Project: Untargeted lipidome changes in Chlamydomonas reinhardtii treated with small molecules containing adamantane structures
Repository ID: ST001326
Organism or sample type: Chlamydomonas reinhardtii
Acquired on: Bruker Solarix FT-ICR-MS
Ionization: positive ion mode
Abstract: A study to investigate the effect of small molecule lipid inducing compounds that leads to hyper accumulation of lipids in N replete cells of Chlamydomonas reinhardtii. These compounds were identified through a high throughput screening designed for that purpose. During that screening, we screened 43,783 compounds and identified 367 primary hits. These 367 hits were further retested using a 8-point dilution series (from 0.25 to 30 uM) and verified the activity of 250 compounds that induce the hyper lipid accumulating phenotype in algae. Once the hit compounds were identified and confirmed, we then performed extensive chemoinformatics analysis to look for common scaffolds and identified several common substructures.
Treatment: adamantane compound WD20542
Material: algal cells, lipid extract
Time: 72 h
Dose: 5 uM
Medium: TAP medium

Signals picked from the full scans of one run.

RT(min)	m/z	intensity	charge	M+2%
21.18	415.268	3.6e6	2	-
21.18	1512.624	3.3e6	1	-
21.18	762.806	2.3e6	-	-
21.18	753.696	2.2e6	2	-
21.20	254.195	8.6e6	-	-
21.20	754.509	5.6e6	-	-
21.20	1931.990	5.2e6	-	-
21.20	1927.834	4.1e6	-	-
21.20	583.387	3.6e6	-	-
21.20	2250.345	3.2e6	-	-
21.20	401.751	2.9e6	2	-
21.20	152.704	2.3e6	-	-
21.20	805.456	2.0e6	1	-
21.21	254.493	7.1e6	-	-
21.21	762.689	4.9e6	1	-
21.21	832.489	3.4e6	-	-
21.21	832.569	2.1e6	-	-
21.22	754.531	5.8e6	-	-
21.22	753.542	5.3e6	-	-
21.22	254.515	3.1e6	3	-
21.22	1509.350	2.8e6	-	-
21.22	152.500	2.6e6	-	-
21.22	502.373	2.2e6	-	-
21.22	764.573	2.2e6	-	-
21.22	190.617	2.2e6	-	-
21.23	830.422	6.2e6	-	-
21.23	767.387	5.9e6	-	-
21.23	948.596	4.4e6	1	-
21.23	804.550	3.4e6	-	-
21.23	948.498	2.6e6	1	-
21.23	1512.984	2.0e6	-	-
21.24	762.648	5.8e6	-	-
21.24	1936.169	5.7e6	-	-
21.24	1514.890	2.9e6	-	-
21.24	1944.575	2.7e6	-	-
21.24	254.530	2.7e6	-	-
21.24	645.711	2.6e6	-	-
21.24	762.130	2.1e6	-	-
21.24	780.473	2.1e6	-	-
21.24	814.520	2.0e6	-	-
21.25	1506.100	3.5e6	-	-
21.25	805.527	2.7e6	-	-
21.25	1695.028	2.3e6	1	52
21.26	762.216	2.9e6	-	-
21.26	950.509	2.8e6	1	-
21.26	768.390	2.6e6	1	-
21.27	950.608	6.6e6	1	19
21.27	1511.431	3.0e6	1	54
21.27	804.421	2.2e6	1	-
21.28	1513.789	4.5e6	1	-
21.28	803.475	4.3e6	-	-
21.28	950.438	2.6e6	1	-
21.28	1694.908	2.1e6	-	-
21.28	764.289	2.0e6	-	-
21.30	381.268	6.4e6	-	-
21.30	768.455	2.7e6	-	-
21.31	1927.864	4.3e6	-	-
21.31	645.752	2.3e6	-	-
21.32	763.330	3.6e6	-	-
21.32	767.338	3.5e6	1	-
21.33	1936.199	5.7e6	-	-
21.33	767.450	5.7e6	-	-
21.33	1932.018	5.2e6	-	-
21.33	767.404	5.2e6	1	-
21.33	1940.393	4.5e6	-	-
21.33	780.540	2.5e6	-	-
21.34	680.452	7.9e6	1	14
21.34	1932.042	5.0e6	-	-
21.34	680.406	4.9e6	1	-
21.34	765.467	4.2e6	-	-
21.34	340.230	2.0e6	2	-
21.35	645.295	1.9e6	2	-
21.37	780.507	3.1e6	1	-
21.40	782.531	6.8e6	1	-
21.41	796.520	2.3e6	-	-
21.42	926.390	7.8e6	1	-
21.42	952.565	4.5e6	-	-
21.43	952.512	4.3e6	1	-
21.43	952.465	2.5e6	1	-
21.44	952.395	3.2e6	1	19
21.44	645.676	2.5e6	-	-
21.44	645.212	2.0e6	-	-
21.44	646.142	1.9e6	-	-
21.45	953.568	2.7e6	-	-
21.45	764.224	1.9e6	-	-
21.46	645.745	2.3e6	-	-
21.48	706.506	2.7e6	1	-
21.50	798.491	5.5e6	-	-
21.50	769.457	5.0e6	1	16
21.50	769.429	4.6e6	1	-
21.50	585.438	3.0e6	1	-
21.51	1511.812	7.7e6	-	-
21.51	798.562	7.3e6	1	-
21.51	1510.512	5.9e6	1	46
21.51	780.532	4.5e6	1	-
21.51	788.518	4.3e6	-	-
21.51	928.502	3.4e6	-	-
21.51	769.353	3.4e6	1	-
21.51	1515.887	2.6e6	1	47
21.51	585.374	2.1e6	-	-
21.51	772.545	2.0e6	1	-
21.52	782.547	3.7e6	-	-
21.52	585.424	3.6e6	1	-
21.52	806.527	2.5e6	1	-
21.52	780.425	2.0e6	1	-
21.53	798.445	5.0e6	1	20
21.53	799.495	3.0e6	1	-
21.53	928.469	2.0e6	-	-
21.54	798.535	7.8e6	1	27
21.56	1932.045	5.2e6	-	-
21.56	399.260	2.3e6	-	-
21.58	783.539	2.2e6	-	-
21.60	645.636	2.2e6	-	-
21.65	1676.918	2.2e6	-	-
21.66	738.473	2.3e6	-	-
21.67	780.509	2.0e6	-	-
21.69	798.564	4.0e6	-	-
21.69	738.446	3.0e6	1	-
21.71	933.461	1.9e6	-	-
21.73	1838.796	2.6e6	-	-
21.73	933.520	2.0e6	1	-
21.73	798.496	2.0e6	-	-
21.74	762.532	2.8e6	1	-
21.75	764.550	8.2e6	-	-
21.75	788.522	3.7e6	-	-
21.75	762.482	2.8e6	1	-
21.75	1840.809	2.0e6	-	-
21.76	738.495	3.5e6	1	-
21.76	1838.828	3.3e6	-	-
21.76	464.312	2.9e6	2	-
21.76	309.514	2.9e6	3	-
21.76	784.545	2.8e6	-	-
21.76	762.509	2.3e6	-	-
21.76	1838.399	2.3e6	1	67
21.76	667.478	1.9e6	1	-
21.77	464.794	3.8e6	2	-
21.77	464.333	3.7e6	2	-
21.77	309.528	3.0e6	3	-
21.77	1923.738	3.0e6	-	-
21.77	1484.931	2.1e6	1	49
21.78	1678.011	5.0e6	-	-
21.78	769.412	4.0e6	-	-
21.78	1944.628	2.9e6	-	-
21.78	766.544	2.6e6	-	-
21.78	770.446	1.9e6	-	-
21.78	2048.690	1.9e6	-	-
21.79	645.694	2.3e6	-	-
21.81	1674.462	7.4e6	1	56
21.82	1674.720	6.1e6	-	-
21.82	832.570	3.1e6	-	-
21.82	805.495	2.9e6	-	-
21.82	2422.342	2.5e6	1	51
21.82	2049.198	2.2e6	1	-
21.82	837.397	2.1e6	2	-
21.82	806.558	1.9e6	1	-
21.83	382.287	6.1e6	-	-
21.83	832.544	4.0e6	1	-
21.83	1700.895	3.9e6	-	-
21.83	2049.697	2.3e6	-	-
21.83	767.494	2.3e6	-	-
21.83	770.409	1.9e6	-	-
21.84	254.846	4.8e6	-	-
21.84	769.466	4.8e6	1	-
21.84	254.865	3.1e6	3	-
21.84	806.533	3.0e6	-	-
21.84	600.436	2.3e6	1	-
21.84	600.450	2.0e6	1	-
21.84	764.112	2.0e6	-	-
21.85	585.423	8.5e6	1	-
21.85	1515.903	7.6e6	1	45
21.85	477.258	4.2e6	2	-
21.85	585.408	2.9e6	-	-
21.85	651.505	2.8e6	1	-
21.85	923.449	2.7e6	-	-
21.85	954.343	2.1e6	-	-
21.85	805.411	2.0e6	1	-
21.86	755.477	6.2e6	2	-
21.86	1515.806	5.6e6	1	51
21.86	191.130	4.2e6	-	-
21.86	805.535	3.3e6	-	-
21.86	382.790	3.1e6	2	-
21.86	923.391	2.5e6	1	-
21.86	790.521	2.4e6	-	-
21.86	503.763	2.4e6	3	-
21.86	806.490	2.4e6	-	-
21.86	1700.456	2.3e6	1	59
21.86	477.278	2.3e6	2	-
21.86	191.376	2.1e6	-	-
21.87	755.392	7.2e6	2	-
21.87	254.847	6.7e6	-	-
21.87	254.839	6.5e6	3	-
21.87	254.841	5.8e6	3	-
21.87	755.603	4.9e6	2	-
21.87	1448.966	4.0e6	1	53
21.87	832.494	3.1e6	1	-
21.87	585.374	3.0e6	1	-
21.87	254.854	2.5e6	-	-
21.87	832.437	1.9e6	1	-
21.88	254.831	8.4e6	3	-
21.88	1701.014	7.2e6	1	59
